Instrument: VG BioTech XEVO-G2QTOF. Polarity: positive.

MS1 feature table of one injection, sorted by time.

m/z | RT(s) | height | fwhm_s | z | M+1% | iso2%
442.311 | 280 | 5.9e2 | 1 | - | - | -
606.280 | 280 | 1.2e3 | 2 | - | - | -
603.368 | 280 | 5.7e2 | 1 | - | - | -
783.408 | 280 | 1.2e3 | 1 | - | - | -
484.273 | 280 | 8.6e2 | 1 | - | - | -
571.310 | 280 | 8.5e2 | 3 | - | - | -
751.376 | 280 | 6.6e2 | 3 | 1 | 51 | -
567.215 | 280 | 6.3e2 | 1 | - | - | -
855.338 | 280 | 5.8e2 | 2 | - | - | -
389.281 | 280 | 5.1e2 | 1 | - | - | -
565.204 | 280 | 4.8e2 | 4 | - | - | -
768.405 | 280 | 4.6e2 | 1 | - | - | -
323.259 | 281 | 1.1e3 | 3 | 1 | 25 | -
328.235 | 281 | 9.1e2 | 3 | - | - | -
929.437 | 281 | 8.0e2 | 3 | - | - | -
574.286 | 281 | 5.2e2 | 2 | - | - | -
553.300 | 281 | 1.5e3 | 3 | - | - | -
587.358 | 281 | 8.1e2 | 2 | - | - | -
948.468 | 281 | 6.6e2 | 1 | - | - | -
484.286 | 281 | 4.6e2 | 1 | - | - | -
589.324 | 281 | 7.6e2 | 3 | - | - | -
325.112 | 281 | 1.3e3 | 3 | - | - | -
287.238 | 281 | 1.2e3 | 2 | - | - | -
621.362 | 281 | 1.1e3 | 3 | 1 | 54 | -
751.366 | 281 | 7.5e2 | 2 | - | - | -
765.413 | 281 | 6.3e2 | 3 | 1 | 38 | -
444.314 | 281 | 6.0e2 | 2 | - | - | -
193.158 | 281 | 1.1e3 | 4 | - | - | -
339.108 | 281 | 7.8e2 | 3 | - | - | -
571.321 | 281 | 7.1e2 | 2 | - | - | -
269.230 | 281 | 5.1e2 | 3 | - | - | -
552.247 | 282 | 9.4e2 | 2 | - | - | -
929.423 | 282 | 6.7e2 | 2 | - | - | -
267.172 | 282 | 4.6e2 | 3 | - | - | -
469.249 | 283 | 9.6e2 | 1 | - | - | -
143.070 | 283 | 7.4e2 | 1 | - | - | -
568.241 | 283 | 7.3e2 | 2 | - | - | -
251.185 | 283 | 6.0e2 | 2 | - | - | -
269.188 | 283 | 4.7e2 | 3 | - | - | -
719.325 | 283 | 1.3e3 | 2 | - | - | -
461.238 | 283 | 1.0e3 | 4 | - | - | -
451.249 | 283 | 5.1e2 | 2 | - | - | -
487.268 | 283 | 1.0e3 | 3 | - | - | -
407.258 | 283 | 1.0e3 | 3 | - | - | -
342.147 | 283 | 6.9e2 | 2 | - | - | -
443.315 | 283 | 5.8e2 | 0 | - | - | -
406.280 | 283 | 5.7e2 | 1 | - | - | -
569.241 | 283 | 5.4e2 | 1 | 1 | 42 | -
585.338 | 283 | 5.0e2 | 2 | - | - | -
147.115 | 283 | 4.8e2 | 3 | - | - | -
769.313 | 283 | 1.4e3 | 1 | - | - | -
303.229 | 283 | 9.0e2 | 1 | - | - | -
167.070 | 283 | 7.7e2 | 3 | - | - | -
325.112 | 283 | 6.4e2 | 1 | - | - | -
425.292 | 283 | 4.6e2 | 1 | - | - | -
642.276 | 283 | 4.6e2 | 1 | - | - | -
626.292 | 283 | 5.6e2 | 2 | - | - | -
123.116 | 283 | 5.2e2 | 3 | - | - | -
339.105 | 283 | 4.6e2 | 1 | - | - | -
533.221 | 283 | 1.0e3 | 1 | - | - | -
365.141 | 283 | 5.8e2 | 3 | - | - | -
495.148 | 283 | 4.7e2 | 1 | - | - | -
301.211 | 283 | 4.7e2 | 1 | - | - | -
735.315 | 283 | 6.8e2 | 2 | - | - | -
350.150 | 283 | 6.8e2 | 1 | - | - | -
328.234 | 283 | 5.5e2 | 1 | - | - | -
147.117 | 283 | 5.1e2 | 1 | - | - | -
720.325 | 283 | 4.9e2 | 2 | - | - | -
459.308 | 283 | 9.6e2 | 1 | - | - | -
267.176 | 283 | 5.9e2 | 4 | - | - | -
424.296 | 284 | 6.9e2 | 1 | - | - | -
439.283 | 284 | 5.5e2 | 1 | - | - | -
719.319 | 284 | 1.4e3 | 1 | - | - | -
381.138 | 284 | 5.3e2 | 1 | - | - | -
405.273 | 284 | 7.0e2 | 1 | - | - | -
231.047 | 284 | 5.4e2 | 1 | - | - | -
610.288 | 284 | 5.7e2 | 1 | - | - | -
568.233 | 284 | 5.7e2 | 1 | - | - | -
149.132 | 284 | 8.3e2 | 4 | - | - | -
459.314 | 284 | 7.3e2 | 1 | - | - | -
404.182 | 284 | 5.7e2 | 1 | - | - | -
175.150 | 284 | 4.9e2 | 1 | - | - | -
755.315 | 285 | 9.3e2 | 1 | - | - | -
337.165 | 285 | 9.2e2 | 2 | - | - | -
441.200 | 285 | 7.6e2 | 1 | - | - | -
593.295 | 285 | 5.0e2 | 1 | - | - | -
503.267 | 285 | 1.3e3 | 2 | - | - | -
231.050 | 285 | 6.2e2 | 4 | - | - | -
510.110 | 285 | 4.8e2 | 1 | 1 | 47 | -
642.278 | 285 | 7.4e2 | 1 | - | - | -
1096.466 | 285 | 5.0e2 | 2 | - | - | -
173.132 | 285 | 9.5e2 | 3 | - | - | -
755.358 | 285 | 5.7e2 | 1 | - | - | -
913.385 | 285 | 1.1e3 | 1 | - | - | -
914.409 | 285 | 1.0e3 | 2 | - | - | -
1096.501 | 285 | 4.8e2 | 1 | - | - | -
913.420 | 285 | 1.3e3 | 2 | - | - | -
497.163 | 285 | 5.3e2 | 2 | - | - | -
951.360 | 285 | 5.2e2 | 1 | - | - | -
134.104 | 286 | 7.8e2 | 2 | - | - | -
1067.502 | 286 | 5.2e2 | 1 | - | - | -
496.168 | 286 | 1.1e3 | 3 | - | - | -
783.369 | 286 | 6.4e2 | 2 | - | - | -
339.109 | 286 | 6.2e2 | 1 | - | - | -
193.152 | 286 | 5.6e2 | 3 | - | - | -
1151.593 | 286 | 6.6e2 | 1 | - | - | -
460.326 | 286 | 5.7e2 | 2 | - | - | -
913.397 | 286 | 1.3e3 | 1 | - | - | -
325.112 | 286 | 8.1e2 | 1 | - | - | -
187.060 | 286 | 7.7e2 | 3 | - | - | -
404.179 | 286 | 5.1e2 | 2 | - | - | -
827.442 | 286 | 5.1e2 | 2 | - | - | -
460.307 | 286 | 6.2e2 | 1 | - | - | -
451.247 | 286 | 4.9e2 | 1 | - | - | -
311.242 | 286 | 4.8e2 | 2 | - | - | -
1152.554 | 286 | 1.2e3 | 1 | 1 | 36 | -
457.288 | 286 | 8.4e2 | 1 | - | - | -
593.313 | 286 | 5.6e2 | 1 | - | - | -
503.270 | 286 | 9.8e2 | 2 | - | - | -
594.296 | 286 | 7.8e2 | 2 | - | - | -
1066.491 | 286 | 6.1e2 | 1 | - | - | -
426.307 | 286 | 5.9e2 | 2 | - | - | -
601.237 | 286 | 5.4e2 | 2 | - | - | -
551.237 | 286 | 5.3e2 | 1 | - | - | -
737.316 | 286 | 5.0e2 | 1 | - | - | -
606.280 | 287 | 1.4e3 | 2 | 1 | 51 | -
329.247 | 287 | 8.4e2 | 3 | - | - | -
311.236 | 287 | 5.6e2 | 3 | - | - | -
175.148 | 287 | 5.2e2 | 1 | - | - | -
625.292 | 287 | 1.5e3 | 1 | 1 | 58 | -
407.294 | 287 | 1.3e3 | 3 | - | - | -
442.300 | 287 | 7.3e2 | 1 | - | - | -
755.313 | 287 | 6.7e2 | 1 | - | - | -
443.302 | 287 | 5.9e2 | 1 | - | - | -
785.419 | 287 | 4.8e2 | 1 | - | - | -
609.293 | 287 | 1.3e3 | 4 | - | - | -
990.493 | 287 | 6.7e2 | 1 | - | - | -
754.343 | 287 | 1.0e3 | 1 | - | - | -
737.341 | 287 | 9.1e2 | 1 | - | - | -
489.281 | 287 | 6.8e2 | 1 | - | - | -
211.170 | 287 | 6.0e2 | 1 | - | - | -
187.096 | 287 | 6.7e2 | 1 | - | - | -
151.074 | 287 | 5.9e2 | 1 | - | - | -
1226.617 | 287 | 5.7e2 | 1 | 1 | 80 | -
591.285 | 287 | 5.7e2 | 1 | - | - | -
1095.561 | 287 | 5.6e2 | 0 | - | - | -
325.116 | 287 | 4.9e2 | 1 | - | - | -
205.066 | 287 | 4.7e2 | 1 | - | - | -
213.184 | 287 | 4.7e2 | 2 | - | - | -
590.272 | 287 | 1.1e3 | 2 | - | - | -
453.259 | 287 | 8.0e2 | 1 | - | - | -
151.075 | 287 | 6.6e2 | 2 | - | - | -
989.483 | 287 | 6.4e2 | 2 | - | - | -
723.352 | 287 | 4.7e2 | 0 | - | - | -
453.264 | 287 | 1.0e3 | 4 | - | - | -
639.370 | 287 | 6.7e2 | 1 | - | - | -
193.154 | 287 | 4.9e2 | 1 | - | - | -
425.299 | 287 | 1.3e3 | 1 | - | - | -
551.226 | 287 | 5.3e2 | 1 | - | - | -
424.287 | 287 | 5.3e2 | 1 | - | - | -
501.225 | 287 | 5.0e2 | 3 | - | - | -
489.285 | 287 | 4.9e2 | 3 | 1 | 26 | -
442.306 | 288 | 1.0e3 | 1 | - | - | -
303.234 | 288 | 5.8e2 | 1 | - | - | -
1225.616 | 288 | 1.2e3 | 2 | - | - | -
754.321 | 288 | 8.7e2 | 1 | 1 | 47 | -
1226.643 | 288 | 6.2e2 | 1 | - | - | -
572.275 | 288 | 5.8e2 | 1 | - | - | -
604.268 | 288 | 5.5e2 | 1 | - | - | -
460.314 | 288 | 1.5e3 | 3 | - | - | -
329.245 | 288 | 6.8e2 | 2 | - | - | -
424.293 | 288 | 9.7e2 | 2 | - | - | -
594.292 | 288 | 5.8e2 | 1 | - | - | -
471.277 | 288 | 1.0e3 | 2 | - | - | -
569.239 | 288 | 9.6e2 | 3 | 1 | 43 | -
1225.638 | 288 | 7.9e2 | 1 | - | - | -
487.261 | 288 | 6.5e2 | 1 | - | - | -
215.127 | 288 | 6.0e2 | 2 | - | - | -
588.259 | 288 | 6.3e2 | 2 | - | - | -
593.303 | 288 | 9.3e2 | 1 | - | - | -
469.258 | 288 | 5.2e2 | 1 | - | - | -
440.207 | 288 | 6.9e2 | 1 | - | - | -
303.228 | 288 | 4.9e2 | 1 | - | - | -
158.003 | 288 | 4.7e2 | 4 | - | - | -
461.235 | 289 | 7.1e2 | 1 | - | - | -
420.179 | 289 | 6.5e2 | 1 | - | - | -
407.297 | 289 | 5.8e2 | 1 | - | - | -
471.263 | 289 | 4.7e2 | 1 | - | - | -
425.313 | 289 | 6.0e2 | 1 | - | - | -
325.117 | 289 | 5.4e2 | 3 | - | - | -
737.334 | 289 | 1.0e3 | 2 | - | - | -
205.071 | 289 | 7.8e2 | 5 | - | - | -
125.096 | 289 | 5.8e2 | 2 | - | - | -
281.152 | 289 | 5.0e2 | 1 | - | - | -
590.292 | 289 | 8.9e2 | 2 | - | - | -
567.231 | 289 | 5.3e2 | 4 | - | - | -
303.232 | 289 | 5.2e2 | 1 | - | - | -
1080.492 | 289 | 8.5e2 | 2 | - | - | -
420.185 | 290 | 8.9e2 | 2 | - | - | -
987.474 | 290 | 7.3e2 | 3 | 1 | 42 | -
